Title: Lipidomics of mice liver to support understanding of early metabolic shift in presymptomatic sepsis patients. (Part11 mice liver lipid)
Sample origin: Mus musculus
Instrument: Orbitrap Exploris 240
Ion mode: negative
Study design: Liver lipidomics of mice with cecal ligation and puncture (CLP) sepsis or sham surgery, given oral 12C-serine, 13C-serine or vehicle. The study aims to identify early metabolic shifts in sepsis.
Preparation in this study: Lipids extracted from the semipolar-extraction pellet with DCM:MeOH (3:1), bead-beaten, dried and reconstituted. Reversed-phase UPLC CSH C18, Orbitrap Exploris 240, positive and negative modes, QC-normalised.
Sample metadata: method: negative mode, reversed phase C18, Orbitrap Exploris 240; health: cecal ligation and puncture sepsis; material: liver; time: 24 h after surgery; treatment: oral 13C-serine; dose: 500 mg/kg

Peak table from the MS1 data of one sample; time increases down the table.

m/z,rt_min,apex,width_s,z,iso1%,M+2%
522.084,2.20,6.8e4,3,-,-,-
761.093,2.20,6.4e4,3,-,-,-
432.161,2.21,3.1e5,3,1,33,-
403.158,2.21,1.7e5,4,-,-,-
433.190,2.21,1.4e5,4,1,23,-
474.103,2.21,1.4e5,4,1,22,59
422.132,2.21,1.1e5,4,1,31,35
557.059,2.21,9.0e4,3,-,-,-
404.165,2.21,7.9e4,4,-,-,-
635.076,2.21,7.4e4,4,1,47,-
557.236,2.21,7.3e4,3,-,-,-
524.085,2.21,6.3e4,3,-,-,-
751.476,2.21,6.0e4,3,1,58,-
829.081,2.21,5.9e4,3,-,-,-
468.068,2.21,5.8e4,3,-,-,-
559.057,2.21,5.6e4,3,-,-,-
464.074,2.23,2.0e5,3,1,28,90
637.050,2.23,1.1e5,3,1,65,34
671.099,2.25,9.5e4,4,1,61,49
313.238,2.26,1.1e5,3,-,-,-
787.067,2.26,8.5e4,3,1,70,60
582.378,2.30,1.9e5,4,1,32,-
494.325,2.30,6.6e4,3,-,-,-
645.072,2.33,1.6e5,3,1,37,-
464.314,2.33,1.3e5,3,-,-,-
203.087,2.34,2.8e5,5,-,-,-
608.987,2.34,1.9e5,3,1,51,73
590.062,2.34,1.6e5,3,-,-,-
635.000,2.34,1.5e5,3,1,29,45
203.074,2.34,1.3e5,4,-,-,-
583.985,2.34,1.3e5,3,-,-,-
621.091,2.34,1.2e5,3,-,-,-
551.012,2.34,1.0e5,3,-,-,-
201.071,2.34,9.7e4,5,-,-,-
634.001,2.34,9.6e4,3,-,-,-
633.000,2.34,8.9e4,4,-,-,-
619.016,2.34,8.7e4,4,-,-,-
430.860,2.34,7.9e4,59,-,-,-
212.911,2.34,6.5e4,7,-,-,-
632.001,2.34,6.0e4,3,-,-,-
593.097,2.34,5.9e4,4,-,-,-
594.014,2.34,5.9e4,4,-,-,-
606.038,2.35,3.0e5,4,1,40,30
627.067,2.35,2.2e5,5,1,35,35
524.112,2.35,2.2e5,4,1,38,24
591.137,2.35,2.2e5,3,1,36,-
501.087,2.35,2.1e5,4,1,29,-
465.111,2.35,1.9e5,4,-,-,-
544.038,2.35,1.3e5,4,-,-,-
533.118,2.35,1.2e5,3,-,-,-
645.992,2.35,1.1e5,4,-,-,-
647.990,2.35,9.6e4,4,-,-,-
204.957,2.35,8.9e4,10,-,-,-
923.237,2.35,8.5e4,3,-,-,-
328.881,2.35,7.7e4,8,-,-,-
629.002,2.35,7.6e4,4,-,-,-
227.494,2.35,7.1e4,4,-,-,-
620.017,2.35,6.8e4,3,-,-,-
616.840,2.35,5.7e4,9,-,-,-
534.119,2.36,8.8e4,3,-,-,-
413.212,2.36,7.4e4,3,-,-,-
607.136,2.36,6.6e4,3,-,-,-
389.076,2.36,6.3e4,6,-,-,-
242.898,2.36,5.8e4,7,-,-,-
440.074,2.37,2.8e5,4,1,31,109
379.158,2.37,2.6e5,4,1,40,-
408.161,2.37,2.6e5,4,1,35,-
398.132,2.37,1.6e5,3,1,29,-
441.207,2.37,1.3e5,4,-,-,-
450.103,2.37,8.8e4,3,-,-,-
279.233,2.37,8.7e4,3,-,-,-
444.068,2.37,8.3e4,3,-,-,-
368.889,2.37,7.8e4,7,-,-,-
452.100,2.37,6.5e4,3,-,-,-
491.190,2.38,2.5e5,4,-,-,-
737.093,2.38,5.8e4,4,-,-,-
595.096,2.39,6.3e4,5,1,52,-
671.100,2.39,6.3e4,4,-,-,-
787.067,2.40,5.6e4,4,1,53,54
651.104,2.42,2.5e5,5,1,43,40
494.325,2.42,1.3e5,4,1,32,-
633.984,2.42,6.0e4,3,-,-,-
419.180,2.52,1.0e5,4,1,27,-
261.892,2.55,6.8e4,30,-,-,-
607.059,2.59,6.7e4,3,1,50,32
204.974,2.66,1.6e5,32,-,-,-
232.764,2.67,8.9e4,32,-,-,-
568.158,2.68,7.0e4,4,-,-,-
570.155,2.68,5.7e4,4,-,-,-
205.840,2.69,2.3e5,31,-,-,-
229.874,2.69,7.7e4,42,-,-,-
228.846,2.69,7.3e4,18,-,-,-
239.949,2.69,6.2e4,12,-,-,-
207.837,2.70,2.1e5,40,-,-,-
218.817,2.71,5.8e4,23,-,-,-
209.834,2.76,6.8e4,40,-,-,-
221.842,2.77,2.5e5,42,-,-,-
229.920,2.77,7.9e4,40,-,-,-
419.180,2.78,1.1e5,4,1,37,-
252.997,2.80,1.1e5,56,-,-,-
651.103,2.80,9.1e4,5,1,53,30
299.002,2.81,3.3e5,43,-,-,-
255.822,2.81,1.3e5,40,-,-,-
271.007,2.81,8.4e4,56,-,-,-
313.054,2.81,6.4e4,31,-,-,-
254.957,2.83,1.2e5,47,-,-,-
257.819,2.84,1.1e5,31,-,-,-
341.049,2.86,3.4e5,47,-,-,-
234.761,2.87,7.0e4,46,-,-,-
489.829,2.87,5.8e4,16,-,-,-
310.858,2.89,5.9e4,10,-,-,-
769.129,2.90,3.4e5,5,1,66,41
738.102,2.90,2.9e5,5,1,54,49
794.032,2.90,2.6e5,5,1,56,81
294.885,2.90,1.9e5,109,-,-,-
732.022,2.90,1.4e5,6,1,71,-
767.052,2.90,8.7e4,7,-,-,-
785.039,2.90,8.3e4,6,-,-,-
460.875,2.90,7.0e4,16,-,-,-
211.949,2.90,6.9e4,15,-,-,-
769.995,2.91,3.2e5,5,1,51,-
697.128,2.91,2.9e5,5,1,69,89
203.087,2.91,2.8e5,5,-,-,-
1308.201,2.91,2.6e5,3,1,93,-
223.028,2.91,2.5e5,5,-,-,-
387.097,2.91,2.2e5,4,1,32,-
1272.228,2.91,1.7e5,3,1,124,-
701.122,2.91,1.5e5,4,-,-,-
742.052,2.91,1.2e5,5,1,76,-
298.047,2.91,1.0e5,3,-,-,-
241.056,2.91,8.6e4,4,-,-,-
768.130,2.91,8.5e4,5,-,-,-
255.770,2.91,8.3e4,7,-,-,-
780.034,2.91,7.5e4,5,-,-,-
520.832,2.91,7.5e4,11,-,-,-
560.819,2.91,7.3e4,16,-,-,-
227.495,2.91,7.2e4,5,-,-,-
768.792,2.91,6.8e4,28,-,-,-
592.837,2.91,6.6e4,5,-,-,-
253.773,2.91,6.5e4,7,-,-,-
717.091,2.91,5.9e4,5,-,-,-
390.873,2.91,5.9e4,69,-,-,-
793.109,2.92,3.5e5,6,1,80,49
297.047,2.92,2.5e5,5,-,-,-
741.135,2.92,2.0e5,5,1,43,54
201.071,2.92,1.4e5,5,-,-,-
203.074,2.92,1.3e5,5,-,-,-
783.037,2.92,1.3e5,4,-,-,-
681.155,2.92,1.2e5,3,-,-,-
781.036,2.92,1.1e5,5,-,-,-
804.059,2.92,1.0e5,5,-,-,-
739.174,2.92,9.8e4,4,-,-,-
518.832,2.92,9.7e4,5,-,-,-
769.048,2.92,8.8e4,4,-,-,-
768.052,2.92,7.6e4,7,-,-,-
715.095,2.92,6.7e4,3,-,-,-
740.137,2.92,6.7e4,3,-,-,-
588.819,2.92,6.6e4,7,-,-,-
644.789,2.92,6.3e4,9,-,-,-
812.034,2.92,6.1e4,4,-,-,-
240.059,2.92,5.8e4,5,-,-,-
782.039,2.93,9.0e4,6,-,-,-
881.082,2.93,8.2e4,5,-,-,-
793.003,2.93,6.9e4,5,-,-,-
590.834,2.93,6.4e4,7,-,-,-
410.898,2.93,6.1e4,17,-,-,-
249.978,2.95,3.4e5,3,-,-,-
215.868,2.95,2.7e5,4,-,-,-
235.926,2.95,2.6e5,3,-,-,-
205.840,2.95,2.6e5,3,-,-,-
225.897,2.95,2.1e5,3,-,-,-
217.866,2.95,1.8e5,3,-,-,-
229.920,2.95,1.2e5,2,-,-,-
229.874,2.95,1.1e5,5,-,-,-
209.834,2.95,1.1e5,2,-,-,-
231.917,2.95,6.9e4,47,-,-,-
228.846,2.95,6.1e4,2,-,-,-
365.884,2.95,6.0e4,32,-,-,-
518.143,2.98,1.9e5,5,1,26,88
505.172,2.98,1.1e5,3,-,-,-
492.194,2.99,2.4e5,4,1,28,34
445.275,2.99,2.1e5,4,1,16,-
502.223,2.99,1.1e5,4,1,28,-
523.252,2.99,8.5e4,4,-,-,-
486.159,2.99,7.4e4,4,-,-,-
457.298,2.99,6.6e4,4,-,-,-
417.078,2.99,6.5e4,5,-,-,-
517.277,2.99,6.2e4,4,-,-,-
522.136,2.99,5.6e4,3,-,-,-
595.101,3.01,1.3e5,4,1,57,-
509.236,3.01,6.8e4,5,-,-,-
393.278,3.01,6.8e4,3,-,-,-
417.118,3.01,6.0e4,4,-,-,-
418.071,3.02,3.1e5,5,1,21,31
417.207,3.02,1.4e5,4,1,30,-
426.103,3.02,1.2e5,5,-,-,-
255.233,3.02,9.2e4,4,-,-,-
594.395,3.02,8.9e4,3,1,49,-
476.085,3.02,7.9e4,5,1,32,68
677.424,3.02,6.9e4,3,-,-,-
